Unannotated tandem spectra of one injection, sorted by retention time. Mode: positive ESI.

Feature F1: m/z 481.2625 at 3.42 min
113.0715:134|136.9739:117|185.1502:95|212.7574:25|241.0294:117|253.1230:98|258.7171:73|287.1459:117|291.0748:92|320.9344:89|323.2239:50|323.8791:123|367.1420:47|371.8054:31|386.6529:109|425.9568:64|479.3639:89|481.2626:1000

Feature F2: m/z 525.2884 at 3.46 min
113.9177:100|146.9441:103|207.1630:122|268.0876:135|281.8555:114|294.3132:124|311.2711:116|314.8525:103|316.8581:105|320.0653:143|343.8199:154|345.0758:105|354.8941:92|360.6765:127|404.9052:86|406.6573:92|521.9777:119|525.2891:1000

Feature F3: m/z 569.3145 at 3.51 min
116.9368:102|222.0716:127|228.9216:131|230.9496:131|233.0474:102|238.9606:127|260.9341:149|288.0844:127|329.1479:109|353.2948:185|353.9460:156|368.8105:218|392.8218:218|413.0798:109|416.8015:113|491.3164:116|533.2739:105|569.3156:1000

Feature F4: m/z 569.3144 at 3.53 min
107.1390:734|107.9647:467|226.1118:500|271.1631:1000|275.0310:584|300.8538:700|303.9133:634|320.8422:517|346.9159:400|358.8911:617|367.0853:600|384.8475:700|388.8403:617|410.9028:717|415.2309:550|448.0736:433|464.0029:567|567.2632:483

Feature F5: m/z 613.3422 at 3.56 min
246.9710:244|284.8781:229|298.8759:237|325.8997:405|353.0300:153|386.1806:275|438.8912:275|442.9282:260|443.8502:206|479.0558:237|526.9422:206|567.4584:313|577.6592:389|595.3189:99|597.3456:420|604.2142:290|608.3552:99|613.3395:1000

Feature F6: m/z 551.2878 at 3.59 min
107.9708:214|115.9554:64|133.9650:139|197.9660:127|207.1487:116|226.9596:120|270.8943:90|287.1394:1000|288.1455:183|288.2840:112|289.1321:183|292.9083:135|334.9290:165|345.9935:157|374.2083:150|412.9426:90|448.8280:214|544.9239:79

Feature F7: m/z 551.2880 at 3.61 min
95.0183:398|107.9645:361|117.9635:269|189.0897:398|220.9375:324|221.9826:398|226.9173:315|228.0671:380|228.9998:352|271.0611:259|287.1401:1000|305.1424:417|321.8586:324|339.1012:259|368.9137:361|410.0797:361|431.9669:417|515.3235:352

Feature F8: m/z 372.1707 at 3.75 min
144.9722:127|227.0642:98|234.9126:178|242.0875:130|257.0264:64|268.9713:127|270.7658:103|271.0883:1000|271.2184:42|271.7103:88|272.0910:557|273.0913:101|273.7185:32|273.8469:111|273.9161:82|274.9778:66|311.2357:64|312.8706:103

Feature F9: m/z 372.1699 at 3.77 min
95.0630:98|159.9386:92|160.0444:149|224.7520:62|234.0481:81|238.9698:190|271.0883:1000|272.0897:201|273.0900:117|274.1205:111|370.1917:89

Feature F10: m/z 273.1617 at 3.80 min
96.0377:245|117.0250:230|120.0478:216|129.0375:49|134.0432:167|134.9179:147|153.0965:211|161.0505:265|162.0430:221|177.0677:1000|178.0679:323|198.9330:186|216.1296:206|271.0906:191|271.1561:172

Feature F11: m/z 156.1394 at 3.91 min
106.9927:870|116.9282:1000

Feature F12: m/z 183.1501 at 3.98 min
95.0726:389|107.0498:1000|108.0575:400|109.0508:333|116.9669:289|136.0391:278|146.9535:467

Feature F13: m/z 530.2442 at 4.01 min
106.0617:54|120.0818:74|132.0786:49|133.0786:90|134.0974:53|147.0913:34|161.1096:145|162.1149:205|271.0894:38|348.1016:1000|349.1053:301|350.1013:102|351.1067:54

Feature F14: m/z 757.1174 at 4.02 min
161.1083:91|196.0133:71|205.1005:69|222.2468:77|223.9998:86|241.0367:75|243.0360:148|251.0403:121|282.1254:277|283.1295:73|345.0648:84|346.0553:114|410.0255:1000|411.0300:106|412.0218:553|428.0352:631|429.0403:172|430.0300:377

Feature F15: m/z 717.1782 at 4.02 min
158.9285:204|211.1293:253|243.7347:220|270.9139:188|282.9359:199|283.0062:247|295.0615:280|311.0009:215|370.0859:1000|371.0789:382|371.7866:188|373.1732:226|382.0763:199|436.8872:220|583.6915:269|714.3851:253|714.8927:269|715.4180:263

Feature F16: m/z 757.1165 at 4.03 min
118.0643:124|161.1064:158|184.9824:102|223.0308:147|241.0406:196|267.1791:82|282.1244:343|348.0597:163|349.0595:115|365.0704:97|410.0244:1000|411.0316:418|412.0197:757|413.0298:112|428.0331:700|429.0374:272|430.0331:439|431.0433:100

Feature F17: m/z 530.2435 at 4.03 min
120.0797:124|121.0875:71|128.1145:50|132.0800:52|133.0845:94|134.0973:85|160.9520:50|161.1124:71|162.1171:360|163.1193:49|225.1519:48|271.0895:145|289.0984:61|348.1009:1000|349.1031:196|350.1024:63|372.8924:50|402.1875:69

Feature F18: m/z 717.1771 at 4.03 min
176.0570:504|205.0541:261|370.0840:1000|370.1265:426|370.9655:270|371.0927:539|372.0934:339|388.0863:261|421.8633:374|436.8161:330|506.8467:391|517.8160:304|598.0789:287|714.4141:330|714.8796:348|714.9408:409|715.4039:374|715.4784:426

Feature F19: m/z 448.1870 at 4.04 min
120.0849:294|144.0846:363|144.1109:392|185.8903:422|213.0944:382|240.9275:333|253.1959:363|260.1020:529|263.0957:363|264.9229:412|271.0853:902|272.0868:1000|290.0978:392|314.9053:304|348.0989:627|351.3409:323|408.1554:608|417.1388:579

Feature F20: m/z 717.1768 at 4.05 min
163.2096:114|164.9227:105|171.1167:121|204.1174:89|236.9127:103|241.1529:93|265.9149:91|295.1501:112|317.0030:112|334.3678:98|370.0828:1000|371.0794:277|372.0827:198|388.1035:98|390.0887:93|435.0789:124|487.9250:93|649.3131:91

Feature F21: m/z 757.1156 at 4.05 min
148.0001:57|161.1087:299|186.8763:62|205.0984:98|241.0448:75|282.1229:245|283.1315:58|296.6976:62|346.0586:81|364.0693:66|364.1050:69|392.9991:56|410.0226:1000|411.0237:156|412.0210:590|428.0333:556|429.0392:78|430.0314:238

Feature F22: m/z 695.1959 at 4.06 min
105.0458:35|116.9733:39|120.0791:94|132.0848:37|162.1128:35|214.8994:48|247.1486:46|257.9781:39|322.0263:38|330.8216:58|342.8570:41|345.0754:35|346.0374:37|348.0358:40|348.1021:1000|349.1054:206|350.1079:168|452.3465:39

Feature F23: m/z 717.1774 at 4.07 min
199.0792:46|201.0470:56|220.7450:44|254.0932:47|327.8386:46|348.1056:84|366.3610:44|370.0851:1000|371.0898:239|372.0837:102|388.0946:48|389.0914:48|396.1900:51|462.9016:44|506.9456:47|515.3871:44|557.7657:48|662.8178:47

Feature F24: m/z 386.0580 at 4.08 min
134.1009:1000|162.9734:980|177.9318:600|195.0726:860|203.0755:880|205.1305:740|218.1181:740|226.0399:800|230.0070:700|231.1161:540|239.0623:520|243.0640:360|265.0267:660|269.1707:620|279.0092:660|301.0988:780|341.2452:600|348.0882:700

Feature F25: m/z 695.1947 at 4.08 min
103.9757:115|133.0743:96|134.0986:96|147.1130:98|162.1151:130|163.1081:119|176.0861:104|283.2674:100|330.9596:87|342.1392:85|347.6539:85|348.1024:1000|349.1003:185|350.1178:85|370.0847:95|435.8599:106|523.1379:98|680.7172:110

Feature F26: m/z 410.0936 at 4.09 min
112.0370:229|120.0828:263|133.0726:224|142.0446:200|146.0961:234|155.0508:234|161.1080:1000|167.0358:195|168.0598:361|195.0732:395|196.0915:229|224.0741:273|224.1026:205|226.0998:229|229.0813:283|242.0937:229|348.0904:249|410.0959:683

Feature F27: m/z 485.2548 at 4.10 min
96.9782:84|131.8289:60|196.9256:88|224.9939:73|239.0623:68|243.0919:80|265.0430:104|270.7600:69|271.0889:1000|271.1335:71|272.0889:217|273.0917:95|274.1240:60|285.9502:66|296.1532:91|300.8434:66|362.9140:73|436.8623:68

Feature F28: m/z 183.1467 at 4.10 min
101.9481:308|107.0503:1000|108.0515:308|119.8692:120|148.9437:346

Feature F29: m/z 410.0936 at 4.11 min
133.9788:494|146.1009:652|149.8292:607|151.1109:483|161.1066:1000|162.1186:483|168.0590:551|169.0638:573|177.0621:494|180.0513:596|182.0701:483|223.1022:472|224.0712:596|224.1081:596|257.9337:528|258.8904:483|323.2262:438|410.0919:978

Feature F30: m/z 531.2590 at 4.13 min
146.1082:64|170.0640:69|176.0992:57|190.0214:59|206.1443:66|209.2161:64|220.8096:59|223.1584:71|246.1110:63|255.1537:67|270.7205:72|271.0880:1000|271.2447:56|272.0903:435|289.0974:374|329.0972:67|402.1782:320|403.1769:175

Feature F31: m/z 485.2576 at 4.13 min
184.0686:264|245.0755:155|252.0982:130|255.1283:197|267.1107:124|271.0892:1000|272.0902:135|273.9853:150|277.0941:187|282.2330:192|298.8924:176|314.8629:187|331.1802:238|334.8813:207|344.9055:166|348.8347:161|350.8635:202|377.2440:155

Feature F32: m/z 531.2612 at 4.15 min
102.0706:87|113.1096:65|130.0614:75|154.0139:63|170.2093:83|217.0757:60|238.9909:69|271.0866:1000|272.0900:232|275.0735:61|289.0963:329|290.1024:190|318.0919:61|348.0965:74|402.1802:423|403.1806:65|421.1685:67|529.2687:63

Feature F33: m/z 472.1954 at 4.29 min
166.0932:292|200.1958:306|225.1194:354|226.1000:285|257.0910:333|266.2304:278|269.1169:299|294.1121:340|297.1104:1000|311.1392:382|315.1277:278|339.1136:535|340.1119:312|341.9149:340|342.2499:285|357.1400:493|358.1420:361|395.0779:299

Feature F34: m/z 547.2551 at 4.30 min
101.0879:427|117.9637:333|146.0641:444|147.0697:376|194.0623:342|239.1425:325|242.8842:436|277.0912:350|283.8474:333|287.0865:1000|289.0942:342|303.1332:333|318.3943:350|326.8954:359|398.9961:316|436.0975:342|451.4886:385|516.1605:376

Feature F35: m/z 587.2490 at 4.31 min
149.0287:487|221.9531:409|229.0753:348|250.8990:339|268.0453:383|276.9585:452|285.8627:365|375.8231:348|404.8933:391|405.8309:383|410.2107:383|412.4331:391|422.2030:391|423.1687:409|436.2010:383|477.4577:530|569.2307:1000|587.2428:756

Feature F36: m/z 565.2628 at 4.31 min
141.0878:296|161.0532:302|248.0791:314|249.0707:289|259.0797:302|259.1049:289|260.1054:302|261.1271:365|262.7119:346|271.0810:321|287.0818:579|288.0826:377|303.0781:302|305.0870:1000|333.0864:736|350.1107:296|351.1160:333|487.3675:314

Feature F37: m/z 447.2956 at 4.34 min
121.0684:152|122.9481:159|140.9885:122|145.0179:222|171.1142:196|179.0032:119|183.1140:148|189.8761:119|203.9840:126|222.9594:167|242.0782:141|262.0574:122|278.9294:133|323.1276:119|324.0835:230|428.2564:115|434.2950:130|447.2900:1000

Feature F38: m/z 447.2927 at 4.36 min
135.0106:195|156.9575:234|183.0818:177|242.2735:146|254.9442:164|272.0520:243|299.9535:190|315.0646:146|323.1457:195|323.8510:164|327.7703:195|328.0370:177|372.8121:181|375.3450:221|389.9872:159|413.0964:221|427.2894:146|447.2971:1000

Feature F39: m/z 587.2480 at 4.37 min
237.1538:480|268.2541:400|287.2070:360|300.8470:420|302.1014:520|392.8261:400|419.4106:440|424.1931:410|436.1846:330|443.9294:390|445.8730:350|501.1327:440|552.2146:340|569.2574:650|570.2404:410|570.2821:390|585.2328:1000|587.2552:730

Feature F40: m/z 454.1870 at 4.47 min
107.9641:243|114.9374:299|138.1060:237|140.1389:226|145.1256:282|207.1198:277|209.0491:243|241.9820:277|264.1815:378|269.1107:260|297.1121:1000|298.1156:463|313.1418:254|337.1504:288|339.1159:305|340.1244:249|341.1198:271|356.9514:260

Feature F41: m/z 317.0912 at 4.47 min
119.1054:170|121.0618:436|130.0296:319|137.0252:479|147.0429:383|188.0020:734|199.7929:521|204.0493:287|204.9714:298|205.0455:458|214.9286:458|228.2263:468|243.0978:489|244.0608:489|269.7520:255|271.0793:1000|272.0971:372|291.1292:404

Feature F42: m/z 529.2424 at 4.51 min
102.0908:323|140.0589:391|220.9668:436|228.9547:316|232.0726:293|259.0952:361|287.0804:1000|288.0743:639|288.1013:316|289.0807:286|290.0966:376|315.0730:722|316.0768:474|333.1064:346|362.4476:301|384.1564:338|387.1934:346|527.1696:353

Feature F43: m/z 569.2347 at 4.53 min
217.1078:530|237.1517:400|254.0198:420|293.0713:490|309.0555:490|322.1762:370|337.3622:460|356.0944:420|356.8685:420|358.1668:400|382.8075:380|419.1652:460|432.0825:400|534.2296:460|551.2258:740|552.2181:1000|567.2289:440|569.2336:670

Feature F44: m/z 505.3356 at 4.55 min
176.9452:97|190.9332:112|207.1655:109|215.1093:94|250.1740:156|281.8885:150|304.8988:127|312.1351:124|316.9284:103|320.8379:100|331.2089:94|344.0408:136|378.0017:124|403.6720:103|413.0955:103|433.8259:118|452.3506:121|505.3380:1000

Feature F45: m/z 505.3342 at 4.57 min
129.8822:49|192.0957:51|218.8829:49|243.1227:47|255.1505:52|259.0150:64|285.1361:57|291.9686:52|314.2169:49|319.8693:52|368.7875:47|371.2377:51|378.9546:67|393.9902:60|439.3113:49|456.8491:67|490.5049:47|505.3349:1000

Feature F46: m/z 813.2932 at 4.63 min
194.9450:319|267.0885:491|299.0651:405|365.1016:328|372.2899:336|385.1681:388|388.1973:509|410.1611:405|426.1223:396|426.1715:396|426.2495:526|432.1428:388|433.1294:388|444.1331:1000|445.1428:517|446.1214:474|569.2408:578|712.3795:362

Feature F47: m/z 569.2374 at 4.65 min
166.0931:120|169.0094:113|203.9187:108|291.9722:122|317.1716:198|330.1801:103|409.1656:133|410.1646:103|413.8651:113|424.1747:108|425.1898:149|432.1350:138|444.1285:317|446.1460:129|448.9291:110|468.7478:126|511.1127:120|569.2363:1000

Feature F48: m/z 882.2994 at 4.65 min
107.9687:197|291.1125:305|360.7522:251|388.1830:192|388.9500:192|409.0448:217|410.1545:1000|411.1680:207|432.1435:936|433.1420:172|434.1520:192|435.8976:217|444.1220:207|444.1849:177|452.0804:163|495.1400:296|496.1502:163|712.4636:232

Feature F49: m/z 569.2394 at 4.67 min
95.0824:70|208.0962:74|213.8069:76|237.1579:86|250.0547:77|262.2442:70|263.1314:74|317.1679:104|355.0665:70|363.1337:70|380.2399:70|426.1091:153|440.1520:119|441.1883:96|444.1125:81|485.0939:96|507.3712:74|569.2360:1000

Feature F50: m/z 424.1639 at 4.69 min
143.0854:422|182.9767:395|237.1091:293|250.1807:477|261.1497:486|267.8564:385|276.0418:358|288.9297:422|298.1189:440|305.0522:284|311.7138:376|315.0150:284|319.0407:293|323.8866:486|325.1024:395|333.9171:413|396.0989:440|424.1587:1000

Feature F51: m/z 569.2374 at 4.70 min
192.1096:321|237.1613:539|263.1365:327|264.1494:372|284.1054:289|302.1499:308|309.0769:256|311.0711:494|317.1622:763|323.1563:256|327.0679:308|343.1449:301|369.1166:321|376.1588:295|400.2411:263|468.1404:263|490.1395:276|569.2363:1000

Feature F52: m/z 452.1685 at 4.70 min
121.0509:340|128.0695:333|166.0213:528|267.1030:340|271.1039:299|272.0874:306|281.1076:306|286.9641:312|295.0981:1000|296.0572:299|308.0770:354|309.0660:306|321.0952:292|357.3242:319|412.0713:306|413.1003:285|444.0591:354|452.1619:625

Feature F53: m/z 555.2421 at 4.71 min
129.1054:724|162.0549:579|204.0665:684|233.1296:1000|291.2144:566|297.9265:632|310.1766:645|316.9715:684|331.1645:816|337.0119:606|368.1116:566|400.0620:606|412.0766:645|421.0710:684|468.1503:619|486.1353:592|522.2324:592|553.2358:619

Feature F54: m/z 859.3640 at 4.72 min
128.0714:112|170.0805:210|217.0505:36|246.0515:32|260.1110:43|273.1187:32|275.1234:33|301.1100:48|372.3358:35|374.1248:232|375.1230:109|422.1558:37|422.1627:42|429.2418:33|430.1873:1000|430.2561:41|431.1891:326|432.1900:85

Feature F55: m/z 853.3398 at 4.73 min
170.0798:188|220.7806:175|245.0447:333|273.1298:300|346.1454:167|374.1248:408|401.0102:175|420.0998:171|423.1607:179|424.1631:1000|425.1652:371|430.1855:667|432.1496:167|453.2071:208|468.1368:162|475.1367:183|490.7039:175|504.1312:183

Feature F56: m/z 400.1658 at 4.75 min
119.8825:54|142.0804:71|167.0592:58|191.0026:54|204.0555:55|219.8179:63|243.0905:58|245.1140:60|246.0952:141|246.1171:71|254.0555:67|255.0901:106|261.9419:55|271.0873:1000|272.0903:518|273.1005:181|274.1099:93|354.2202:60

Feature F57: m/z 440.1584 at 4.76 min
114.0560:473|128.0733:1000|142.0963:516|152.0668:452|170.0762:742|196.9343:570|205.0546:720|245.0388:462|256.0899:688|279.0995:570|294.0714:441|297.0482:559|374.1296:731|375.1318:441|414.6558:624|422.1389:473|423.1474:720|430.1858:441

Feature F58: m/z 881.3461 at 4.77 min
289.1001:32|371.9597:31|374.1261:33|396.0898:35|412.0678:34|430.1880:101|452.1685:1000|453.1740:328|454.1722:31|486.1368:46

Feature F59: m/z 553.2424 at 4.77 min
192.1001:636|206.1187:138|237.1623:265|238.1617:130|258.7208:111|263.1346:499|264.1343:152|271.0862:243|285.0122:111|294.0782:307|374.1161:125|412.0742:115|430.0845:155|470.2231:140|487.1483:113|535.2294:578|536.2371:253|553.2429:1000

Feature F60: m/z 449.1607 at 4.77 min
100.0480:183|128.0728:288|129.0739:169|170.0870:234|183.0685:173|205.0573:180|241.0484:194|271.0863:1000|272.0936:263|286.0380:176|289.1032:263|291.1501:223|375.1319:320|381.1863:180|412.0760:295|430.0792:489|430.1913:284|431.1890:209

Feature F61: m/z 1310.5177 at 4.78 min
259.1436:127|278.1292:111|452.1708:1000|453.1707:255|454.1792:352|470.1670:122|474.1516:175|535.2805:108|553.2302:199|554.2465:108|604.1110:114|618.0588:105|621.8548:108|627.0371:125|784.1964:114|1004.7449:111|1068.0148:111|1142.1917:152

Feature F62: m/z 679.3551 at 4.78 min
142.0874:168|162.9380:177|172.0373:200|208.9949:164|250.1813:1000|347.6839:159|452.1768:182|453.1818:177|454.1738:150|458.1398:214|459.0433:155|465.7067:150|466.1234:182|468.1237:182|470.2663:159|474.1464:550|475.1536:259|676.4303:200

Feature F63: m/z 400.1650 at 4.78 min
167.9916:103|216.1007:90|217.0820:121|218.0890:145|221.1209:124|243.1387:97|246.0927:100|249.9984:131|265.1404:114|271.0864:1000|272.0904:145|273.1069:107|274.1077:138|279.1525:110|299.0760:131|331.1228:114|342.9868:100|345.1908:155

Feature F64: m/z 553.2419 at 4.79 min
144.0560:137|178.9127:128|179.0780:190|192.0985:769|193.0997:181|263.1375:497|264.1457:165|271.0866:295|272.0891:197|294.0769:478|295.0877:158|302.1461:124|430.0887:137|535.1601:135|535.2325:455|536.2336:524|543.8417:130|553.2426:1000

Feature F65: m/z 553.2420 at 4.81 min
115.9619:181|179.0799:292|190.2412:151|192.1024:771|207.1171:160|237.1582:132|247.1491:139|263.1357:408|271.0858:438|272.0934:183|293.0685:153|294.0814:420|295.0786:204|535.2462:246|536.2302:253|536.2635:155|545.9607:132|553.2398:1000

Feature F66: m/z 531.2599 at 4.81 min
102.0910:73|140.1416:34|142.1063:33|157.0997:35|158.0516:35|187.8331:41|204.8949:37|269.2231:45|271.0484:35|271.0879:1000|272.0905:268|273.0913:38|289.0019:34|289.0990:442|290.0983:182|299.0826:94|318.1092:49|363.0803:34

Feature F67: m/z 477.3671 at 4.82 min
129.9845:82|174.0953:96|221.0291:76|227.1336:92|249.1620:106|250.1773:1000|251.1786:221|252.1878:235|253.1266:78|271.0845:98|288.1388:78|316.9717:96|332.8671:86|337.0195:76|363.0431:92|366.9596:78|437.1746:74|470.8317:86

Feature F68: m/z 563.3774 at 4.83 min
141.0785:16|170.9895:20|266.1752:19|311.8125:16|320.0157:16|331.2278:15|347.9251:16|348.4265:19|385.9300:16|392.8815:15|393.2524:17|420.1611:17|444.7980:16|457.9055:19|471.6700:16|505.3207:15|532.0298:19|563.3792:1000

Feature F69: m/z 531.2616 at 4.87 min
114.0962:39|127.9660:45|140.1486:38|142.0873:40|171.9485:39|180.0380:39|251.0882:50|259.9739:41|265.1111:46|270.1873:42|271.0869:1000|272.0892:241|272.1213:39|289.0983:563|290.1040:94|318.0927:62|350.6552:54|508.8207:40

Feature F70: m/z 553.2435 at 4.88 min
179.0800:314|192.1003:1000|193.1040:218|206.1143:123|237.1566:146|238.1652:80|263.1365:823|264.1427:143|265.1478:88|271.0869:387|272.0873:108|294.0753:301|295.0832:189|299.0844:113|391.1449:138|535.2347:526|536.2358:162|553.2399:893

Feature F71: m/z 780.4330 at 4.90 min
179.0830:222|190.0159:217|192.1054:369|206.1100:222|237.1641:222|258.0134:207|263.1385:236|297.8061:266|334.0659:227|391.1431:212|444.7804:296|492.2211:212|508.2591:222|536.2100:281|553.2454:1000|554.2409:951|554.7845:222|555.2271:320

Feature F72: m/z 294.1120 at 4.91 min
97.9921:458|140.0377:375|149.9582:281|156.1406:52|166.1597:156|191.0379:115|198.9191:417|201.0158:448|207.0111:281|228.2686:344|260.0700:281|271.0766:500|272.0938:1000

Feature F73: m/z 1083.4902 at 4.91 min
206.1158:97|237.1611:119|239.2407:102|250.1791:102|264.1396:100|274.1073:97|368.9558:135|391.1398:105|508.5734:135|520.2147:137|535.2327:156|536.2350:129|553.2407:1000|554.2465:423|575.2305:127|627.1608:111|682.3796:164|731.7269:119

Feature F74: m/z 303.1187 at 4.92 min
138.0242:282|150.0167:188|156.0298:197|170.0459:170|171.1194:193|174.0426:242|190.0571:256|193.0873:215|218.0739:175|242.0812:197|247.1582:211|255.0997:170|257.1414:197|262.0380:170|271.0873:1000|272.0947:305|273.0999:193|301.0711:188

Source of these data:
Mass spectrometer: maXis
Preparation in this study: Compounds diluted from 10 mM DMSO stock to 10 µM in methanol; Kinetex C18 column, 7 min water-acetonitrile gradient with 0.1% formic acid; maXis qTOF, positive ESI, data-dependent MS/MS.
Run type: standard
Material: natural product library compound MLS001141389
Method: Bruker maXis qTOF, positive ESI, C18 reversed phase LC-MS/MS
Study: NIH Natural Products Library
Repository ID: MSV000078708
